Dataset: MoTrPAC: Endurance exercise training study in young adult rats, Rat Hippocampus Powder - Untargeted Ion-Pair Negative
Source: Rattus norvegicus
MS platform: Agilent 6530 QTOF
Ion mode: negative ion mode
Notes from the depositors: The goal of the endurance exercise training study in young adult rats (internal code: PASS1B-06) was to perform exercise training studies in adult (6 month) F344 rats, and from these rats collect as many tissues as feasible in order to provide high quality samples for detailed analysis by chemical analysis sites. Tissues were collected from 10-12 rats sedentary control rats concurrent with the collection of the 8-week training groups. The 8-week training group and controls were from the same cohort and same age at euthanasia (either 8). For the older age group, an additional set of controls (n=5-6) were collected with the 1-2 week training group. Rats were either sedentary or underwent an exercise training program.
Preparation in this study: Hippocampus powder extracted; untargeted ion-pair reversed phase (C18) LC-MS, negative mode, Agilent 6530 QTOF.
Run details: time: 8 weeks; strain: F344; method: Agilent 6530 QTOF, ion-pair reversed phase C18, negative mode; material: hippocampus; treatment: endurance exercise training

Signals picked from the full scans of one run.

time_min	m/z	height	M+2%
13.65	899.068	1.8e3	-
13.65	866.070	1.3e3	-
13.65	876.068	1.3e3	-
13.65	115.921	1.2e3	-
13.67	779.044	3.2e3	-
13.67	749.042	2.7e3	-
13.67	793.050	2.5e3	-
13.67	278.185	2.1e3	-
13.67	623.012	2.0e3	-
13.67	581.018	1.8e3	-
13.67	774.051	1.7e3	-
13.67	724.042	1.6e3	-
13.67	430.292	1.5e3	-
13.67	852.059	1.5e3	-
13.67	846.064	1.5e3	-
13.67	674.038	1.3e3	-
13.67	561.007	1.3e3	-
13.67	884.074	1.2e3	-
13.69	277.181	5.3e3	-
13.69	362.158	4.0e3	-
13.69	359.184	2.8e3	-
13.69	671.029	2.2e3	-
13.69	381.165	2.0e3	-
13.69	752.050	1.9e3	-
13.69	742.046	1.7e3	-
13.69	893.059	1.7e3	-
13.69	782.048	1.6e3	-
13.69	628.026	1.3e3	-
13.69	864.066	1.3e3	-
13.69	614.026	1.1e3	-
13.69	650.024	1.1e3	-
13.70	733.036	3.6e3	-
13.70	783.051	2.8e3	-
13.70	641.031	2.0e3	-
13.70	708.042	1.9e3	-
13.70	826.055	1.8e3	-
13.70	720.040	1.7e3	-
13.70	722.039	1.6e3	-
13.70	444.161	1.5e3	-
13.70	921.064	1.3e3	-
